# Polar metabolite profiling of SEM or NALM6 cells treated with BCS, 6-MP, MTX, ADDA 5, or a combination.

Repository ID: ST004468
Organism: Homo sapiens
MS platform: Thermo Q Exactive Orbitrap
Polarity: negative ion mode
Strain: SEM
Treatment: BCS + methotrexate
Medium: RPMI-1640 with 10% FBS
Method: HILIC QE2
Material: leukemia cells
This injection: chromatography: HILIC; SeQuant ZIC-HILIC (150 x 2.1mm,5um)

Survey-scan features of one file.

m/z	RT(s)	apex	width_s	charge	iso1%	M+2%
594.927	730	2.7e5	11	-	-	-
611.114	730	1.4e5	24	-	-	-
423.023	731	9.0e5	3	1	8	-
320.063	731	4.4e5	18	1	12	-
422.039	731	4.1e5	4	-	-	-
118.943	731	4.0e5	29	-	-	-
391.033	731	2.3e5	20	-	-	-
422.026	731	2.1e5	3	-	-	-
407.028	731	1.7e5	3	-	-	-
404.028	731	1.5e5	3	-	-	-
235.010	733	8.6e5	14	1	7	-
231.015	733	3.6e5	14	-	-	-
111.021	733	1.7e5	20	-	-	-
504.930	734	1.6e6	15	1	24	15
251.962	734	7.9e5	14	2	18	-
186.005	734	5.3e5	18	-	-	-
402.995	734	4.6e5	17	-	-	-
460.052	734	3.5e5	12	-	-	-
142.016	734	3.5e5	20	-	-	-
392.904	734	3.2e5	15	-	-	-
442.017	736	5.5e5	17	-	-	-
362.084	736	1.1e6	14	1	17	-
194.928	736	5.1e5	15	-	-	-
302.967	736	1.3e5	14	-	-	-
216.910	737	3.8e5	23	-	-	-
492.932	737	3.1e5	9	-	-	-
174.042	737	2.5e5	17	-	-	-
197.978	737	1.4e5	24	-	-	-
124.018	739	1.6e6	14	1	6	-
216.015	739	1.6e6	15	1	7	-
123.010	739	1.1e6	15	1	7	-
125.026	739	7.8e5	15	-	-	-
365.037	739	3.4e5	16	-	-	-
440.049	739	2.6e5	11	-	-	-
318.047	739	2.3e5	30	1	16	-
316.031	739	2.0e5	15	-	-	-
78.959	739	2.0e5	17	-	-	-
98.956	739	1.8e5	29	-	-	-
169.015	739	1.3e5	44	-	-	-
133.016	740	1.1e6	46	1	6	-
305.063	740	2.9e5	14	-	-	-
438.034	740	1.8e5	10	-	-	-
177.005	740	1.4e5	23	-	-	-
290.968	742	4.7e5	13	-	-	-
333.047	742	2.1e5	35	-	-	-
191.021	745	1.8e6	27	1	7	-
244.046	745	4.6e5	12	1	10	-
338.989	746	1.5e6	21	1	8	3
163.026	748	2.1e6	15	1	6	-
604.071	748	3.4e5	12	1	25	-
310.989	748	2.9e5	14	-	-	-
361.052	748	2.2e5	14	1	20	-
289.068	749	2.7e5	12	1	11	-
360.069	751	3.2e5	12	1	11	-
111.010	752	9.7e5	80	-	-	-
201.041	752	2.5e5	15	-	-	-
477.100	754	3.8e5	15	-	-	-
481.977	754	1.4e6	14	1	12	-
251.470	754	6.1e5	12	-	-	-
503.946	754	4.2e5	15	1	26	-
219.015	754	2.1e5	17	-	-	-
277.057	755	1.6e5	20	-	-	-
402.012	755	1.9e5	14	-	-	-
449.058	757	2.7e5	15	-	-	-
369.000	758	2.0e5	17	-	-	-
110.992	758	1.5e6	7	-	-	-
247.010	758	5.7e5	13	-	-	-
421.063	758	4.8e5	18	-	-	-
274.057	758	3.3e5	15	1	6	-
344.977	758	3.0e5	12	1	11	-
380.052	758	2.2e5	13	-	-	-
359.026	758	2.2e5	15	1	18	-
248.041	760	1.4e5	11	-	-	-
151.995	760	1.6e6	7	-	-	-
197.976	760	1.1e6	19	-	-	-
381.048	760	9.0e5	13	-	-	-
382.063	760	8.6e5	15	-	-	-
360.058	760	3.2e5	18	1	15	-
123.995	760	1.5e5	7	-	-	-
402.046	761	1.1e6	12	1	15	6
363.038	761	2.8e5	23	-	-	-
146.047	761	2.8e5	12	-	-	-
219.052	761	1.7e5	22	-	-	-
273.062	761	1.6e5	9	-	-	-
335.062	763	1.2e6	78	-	-	-
326.061	763	5.7e5	12	1	9	-
337.042	763	4.5e5	30	1	12	-
287.052	763	3.4e5	9	1	6	-
140.037	763	2.8e5	15	-	-	-
130.034	763	2.7e5	9	-	-	-
108.005	764	2.0e6	18	-	-	-
287.071	764	3.8e5	11	1	24	-
243.062	764	3.7e5	11	-	-	-
291.036	764	2.2e5	18	-	-	-
261.073	764	2.0e5	10	-	-	-
351.057	764	1.7e5	18	-	-	-
395.083	764	1.7e5	44	-	-	-
96.004	764	1.6e5	18	-	-	-
126.987	764	1.6e5	18	-	-	-
352.052	764	1.5e5	31	-	-	-
286.919	764	1.5e5	62	-	-	-
491.079	764	1.5e5	22	-	-	-
137.037	764	1.4e5	36	-	-	-
155.977	764	1.4e5	13	-	-	-
151.995	766	2.0e6	13	1	7	35
198.987	766	1.2e6	18	-	-	-
135.988	766	8.9e5	18	-	-	-
136.995	766	8.3e5	18	-	-	-
138.987	766	7.2e5	16	-	-	-
107.992	766	6.9e5	16	-	-	-
390.068	766	5.4e5	15	1	18	-
458.903	766	3.5e5	27	-	-	-
125.008	766	3.0e5	16	-	-	-
139.995	766	2.9e5	21	-	-	-
169.015	766	2.2e5	23	-	-	-
164.019	766	2.0e5	10	-	-	-
184.026	766	2.0e5	18	-	-	-
460.900	766	1.9e5	21	-	-	-
259.984	766	1.6e5	3	-	-	-
94.996	766	1.6e5	13	-	-	-
168.985	767	6.6e5	16	-	-	-
166.016	767	2.3e5	16	-	-	-
167.990	767	2.1e5	16	-	-	-
336.066	767	1.8e5	59	-	-	-
320.034	767	1.7e5	8	-	-	-
197.978	769	1.9e6	16	-	-	-
197.980	769	1.2e6	15	-	-	-
197.914	769	8.2e5	9	-	-	-
219.969	769	5.2e5	18	-	-	-
339.057	769	4.7e5	14	1	15	-
198.058	769	3.7e5	6	-	-	-
153.948	769	3.2e5	9	-	-	-
418.963	769	3.0e5	12	-	-	-
330.047	769	2.4e5	15	1	28	-
135.058	769	2.4e5	421	-	-	-
123.996	769	2.1e5	12	-	-	-
307.031	769	2.0e5	22	-	-	-
109.009	769	1.9e5	15	-	-	-
372.058	769	1.8e5	11	1	28	-
388.945	769	1.5e5	17	-	-	-
317.936	769	1.4e5	13	-	-	-
461.057	770	1.4e6	15	1	20	-
169.993	770	1.1e6	51	-	-	-
319.031	770	7.9e5	16	-	-	-
214.986	770	3.8e5	18	-	-	-
287.041	770	3.4e5	15	1	17	-
267.072	770	3.3e5	14	-	-	-
197.968	770	1.9e5	7	-	-	-
233.031	770	1.8e5	11	-	-	-
383.047	770	1.7e5	8	-	-	-
179.057	770	1.6e5	104	-	-	-
177.041	770	1.4e5	8	-	-	-
226.019	772	4.6e5	34	-	-	-
259.046	772	3.1e5	14	1	12	-
251.041	772	3.0e5	13	-	-	-
198.017	772	1.8e5	10	-	-	-
378.049	773	1.4e5	23	-	-	-
349.042	773	3.5e5	12	1	15	-
422.087	773	2.0e5	12	1	9	-
215.978	773	2.0e5	15	-	-	-
171.140	775	1.6e5	447	-	-	-
331.031	776	1.7e5	21	-	-	-
516.965	776	1.6e5	23	-	-	-
337.959	776	1.4e5	9	-	-	-
236.998	776	1.9e5	38	-	-	-
260.041	778	1.8e5	14	-	-	-
375.068	779	2.6e5	15	1	20	-
117.021	779	2.2e5	6	-	-	-
509.078	779	1.8e5	17	1	19	-
153.992	779	1.6e5	8	-	-	-
304.031	781	1.9e5	14	-	-	-
138.966	784	3.6e5	26	-	-	-
427.054	784	2.4e5	18	1	16	-
236.933	784	1.4e5	26	-	-	-
256.955	785	7.2e5	21	1	8	-
221.031	785	2.2e5	15	-	-	-
172.026	787	5.8e5	45	1	7	-
117.021	787	2.5e5	9	-	-	-
278.980	789	1.7e5	16	-	-	-
337.042	790	1.3e6	12	1	12	-
87.009	790	6.9e5	162	-	-	-
116.000	790	1.5e5	30	-	-	-
543.952	793	1.1e6	18	1	24	-
661.944	793	1.4e5	12	1	27	20
521.984	794	1.8e6	16	1	11	4
579.028	795	2.8e5	12	1	17	8
442.017	795	1.7e5	21	-	-	-
312.036	796	4.6e5	17	1	16	-
271.473	796	3.6e5	17	-	-	-
545.950	796	1.8e5	17	-	-	-
317.052	796	1.4e5	21	1	15	-
141.021	798	9.0e5	18	1	6	-
345.058	802	8.4e5	13	-	-	-
219.015	802	8.0e5	15	1	8	-
349.042	805	3.5e5	18	-	-	-
281.249	805	2.3e5	3	-	-	-
289.020	807	1.8e5	17	1	20	-
518.090	807	1.4e5	17	-	-	-
159.031	810	1.7e5	17	-	-	-
231.015	810	1.5e5	15	-	-	-
349.031	810	1.5e5	17	-	-	-
245.031	811	1.6e5	15	1	12	-
285.025	811	1.4e5	17	1	14	-
303.036	813	2.0e5	17	1	12	-
135.031	813	8.0e5	144	1	5	-
173.010	813	3.2e5	44	-	-	-
187.967	816	1.8e5	14	-	-	-
205.000	816	1.8e5	15	-	-	-
259.010	818	1.9e5	15	1	14	-
337.042	819	1.1e6	27	-	-	-
281.249	819	1.3e5	4	-	-	-
229.959	819	1.8e5	23	-	-	-
215.998	821	1.5e5	20	-	-	-
394.063	826	3.4e5	17	1	14	-
319.031	836	3.6e5	19	-	-	-
345.058	837	6.7e5	14	1	13	4
373.042	839	3.4e5	15	1	14	-
313.004	839	1.5e5	115	-	-	-
440.011	839	1.4e5	14	-	-	-
216.052	839	3.2e5	14	-	-	-
418.030	839	2.4e5	12	1	14	-
435.079	839	1.5e5	35	-	-	-
663.117	839	1.4e5	9	1	33	7
240.052	841	1.3e6	12	1	10	-
342.045	841	9.2e5	13	1	11	3
111.010	841	6.2e5	149	-	-	-
110.026	841	5.5e5	20	1	7	-
364.027	841	2.0e5	13	1	10	-
159.529	841	1.8e5	12	-	-	-
284.041	841	1.7e5	12	-	-	-
128.037	842	6.5e5	336	-	-	-
335.062	844	7.1e5	18	1	13	3
273.062	844	4.6e5	17	-	-	-
80.965	845	5.6e5	37	-	-	-
165.020	845	2.5e5	423	-	-	-
217.036	845	2.0e5	26	-	-	-
185.988	847	1.9e5	127	-	-	-
275.041	850	2.6e5	19	1	12	-
229.977	850	2.1e5	126	-	-	-
153.114	853	1.5e5	20	-	-	-
336.058	870	1.6e5	14	1	13	-
348.029	871	1.5e5	17	-	-	-
347.026	874	1.1e6	18	-	-	-
178.061	880	3.5e5	27	-	-	-
195.087	882	3.8e5	24	1	6	-
281.249	882	2.2e5	3	-	-	-
188.021	882	1.7e5	69	-	-	-
131.084	883	1.4e6	23	1	5	-
369.198	883	1.4e5	14	1	13	-
235.079	885	1.4e5	26	-	-	-
205.095	885	1.4e5	26	-	-	-
183.114	886	1.1e6	24	-	-	-
80.965	886	5.4e5	63	-	-	-
147.031	888	6.1e5	270	-	-	-
138.095	888	4.2e5	21	-	-	-
116.930	894	5.9e5	55	-	-	-
519.050	897	3.0e5	18	-	-	-
254.982	902	3.3e5	14	1	6	4
194.907	903	3.2e5	85	-	-	-
94.981	913	2.2e6	9	-	-	-
170.011	914	4.4e5	161	-	-	-
214.000	920	8.5e5	154	-	-	-
141.021	931	1.9e5	19	-	-	-
254.982	933	1.4e5	15	1	6	-
111.010	936	4.3e5	14	-	-	-
94.981	942	2.1e6	20	-	-	-
80.965	947	5.4e5	14	-	-	-
89.024	947	3.5e5	14	-	-	-
378.988	948	6.0e5	19	1	14	3
322.981	951	1.8e5	20	1	11	-
432.942	951	2.3e5	20	-	-	-
168.985	951	1.6e5	22	-	-	-
135.031	953	6.1e5	36	-	-	-
366.970	953	1.8e5	22	1	16	-
426.955	954	1.4e5	12	1	17	-
80.965	959	5.7e5	130	-	-	-
89.024	959	3.5e5	43	-	-	-
166.055	959	1.8e5	336	-	-	-
105.020	962	3.8e5	22	-	-	-
335.008	973	2.0e5	24	1	13	5
141.003	973	1.8e5	19	-	-	-
444.948	973	1.4e5	25	-	-	-
121.031	981	2.5e5	22	-	-	-
111.010	987	4.1e5	29	-	-	-
105.020	987	3.7e5	20	-	-	-
135.031	988	5.7e5	17	-	-	-
363.977	998	6.9e5	19	-	-	-
89.024	1006	3.3e5	16	-	-	-
105.020	1012	3.6e5	19	-	-	-
135.031	1013	5.7e5	22	-	-	-
89.024	1016	3.4e5	34	-	-	-
121.031	1020	2.5e5	47	-	-	-
154.949	1020	1.7e5	224	-	-	-
105.020	1027	3.4e5	11	-	-	-
94.981	1032	1.9e6	6	-	-	-
135.031	1037	5.9e5	14	-	-	-
105.020	1037	3.5e5	6	-	-	-
101.025	1037	2.7e5	14	-	-	-
135.031	1046	5.6e5	9	-	-	-
111.010	1046	3.7e5	9	-	-	-
172.959	1049	2.6e5	220	-	-	-
101.025	1051	2.7e5	15	-	-	-
128.000	1052	1.8e5	42	-	-	-
111.010	1054	3.7e5	22	-	-	-
135.031	1055	5.9e5	9	-	-	-
89.024	1058	3.2e5	14	-	-	-
101.025	1063	2.7e5	15	-	-	-
105.020	1068	3.5e5	8	1	5	-
94.981	1077	1.9e6	8	-	-	-
89.024	1077	3.3e5	17	-	-	-
105.020	1083	3.5e5	6	-	-	-
94.981	1085	1.9e6	9	-	-	-
101.025	1085	2.6e5	12	-	-	-
180.959	1085	2.0e5	153	-	-	-
224.907	1092	1.6e5	71	-	-	-
158.936	1094	1.7e5	197	-	-	-
246.930	1095	1.8e5	75	1	14	15
99.009	1105	2.1e5	7	-	-	-
94.981	1106	2.1e6	17	-	-	-
931.193	1109	1.7e5	10	-	-	-
944.026	1109	1.4e5	7	-	-	-
124.973	1111	2.7e5	7	-	-	-
99.009	1111	2.3e5	7	-	-	-
127.005	1111	2.3e5	15	-	-	-
122.974	1111	2.1e5	10	-	-	-
895.371	1113	3.4e5	18	-	-	-
229.025	1113	2.5e5	7	-	-	-
140.935	1113	2.5e5	23	-	-	-
124.003	1113	1.8e5	7	-	-	-
246.898	1115	1.2e6	29	-	-	-
162.954	1115	7.7e5	10	-	-	-
190.944	1115	5.6e5	32	-	-	-
182.924	1115	4.8e5	28	-	-	-
873.382	1115	4.4e5	32	-	-	-
162.952	1115	4.1e5	16	-	-	-
294.890	1115	3.0e5	16	-	-	-
228.917	1115	2.6e5	4	-	-	-
365.993	1115	1.7e5	22	-	-	-
401.084	1115	1.5e5	5	-	-	-
335.061	1115	1.5e5	5	-	-	-
137.037	1115	1.4e5	350	-	-	-
162.906	1116	3.9e5	32	-	-	-
288.887	1116	3.9e5	26	-	-	-
228.839	1116	2.9e5	22	-	-	-
294.768	1116	1.7e5	17	-	-	-
246.930	1116	1.5e5	12	-	-	-
182.990	1116	1.4e5	12	-	-	-
220.919	1117	4.6e5	18	-	-	-
269.958	1118	1.8e6	26	-	-	-
286.890	1118	1.2e6	29	-	-	-
392.855	1118	7.7e5	25	-	-	-
362.891	1118	6.7e5	17	-	-	-
237.932	1118	6.3e5	27	-	-	-
789.407	1118	5.4e5	25	-	-	-
354.859	1118	3.4e5	11	-	-	-
865.727	1118	3.1e5	14	-	-	-
315.402	1118	3.1e5	7	-	-	-
692.785	1118	3.0e5	18	-	-	-
375.923	1118	2.3e5	22	-	-	-
230.948	1118	2.0e5	14	-	-	-
150.964	1118	1.8e5	12	-	-	-
98.025	1118	1.7e5	7	-	-	-
683.778	1118	1.7e5	20	-	-	-
122.933	1118	1.7e5	32	-	-	-
586.819	1118	1.6e5	14	-	-	-
334.732	1118	1.6e5	17	-	-	-
984.178	1118	1.5e5	6	-	-	-
400.846	1119	3.2e5	20	-	-	-
294.881	1119	1.5e5	13	-	-	-
400.653	1119	1.4e5	19	-	-	-
648.119	1119	1.4e5	10	-	-	-
206.951	1119	2.0e6	33	-	-	-
526.828	1119	1.3e6	20	-	-	-
162.954	1119	9.6e5	10	-	-	-
739.261	1119	6.3e5	25	2	56	-
983.677	1119	5.9e5	23	-	-	-
772.248	1119	5.8e5	20	-	-	-
402.884	1119	4.6e5	19	-	-	-
560.818	1119	4.4e5	10	-	-	-
484.851	1119	3.6e5	9	-	-	-
122.964	1119	3.0e5	10	-	-	-
420.864	1119	2.7e5	13	-	-	-
641.778	1119	2.7e5	4	-	-	-
654.791	1119	2.3e5	19	-	-	-
387.879	1119	1.7e5	7	-	-	-
83.726	1119	1.5e5	28	-	-	-
264.899	1119	1.4e5	6	-	-	-
334.913	1120	4.0e5	25	-	-	-
335.057	1120	1.8e5	14	-	-	-
440.829	1120	1.7e5	25	-	-	-
460.823	1120	1.5e5	26	-	-	-
310.935	1121	2.1e6	26	-	-	-
376.907	1121	1.8e6	24	1	6	-
441.864	1121	1.7e6	24	-	-	-
230.936	1121	1.6e6	29	-	-	-
416.899	1121	1.6e6	23	-	-	-
897.707	1121	1.2e6	23	-	-	-
864.722	1121	1.1e6	22	-	-	-
482.871	1121	1.1e6	23	-	-	-
352.863	1121	9.8e5	26	-	-	-
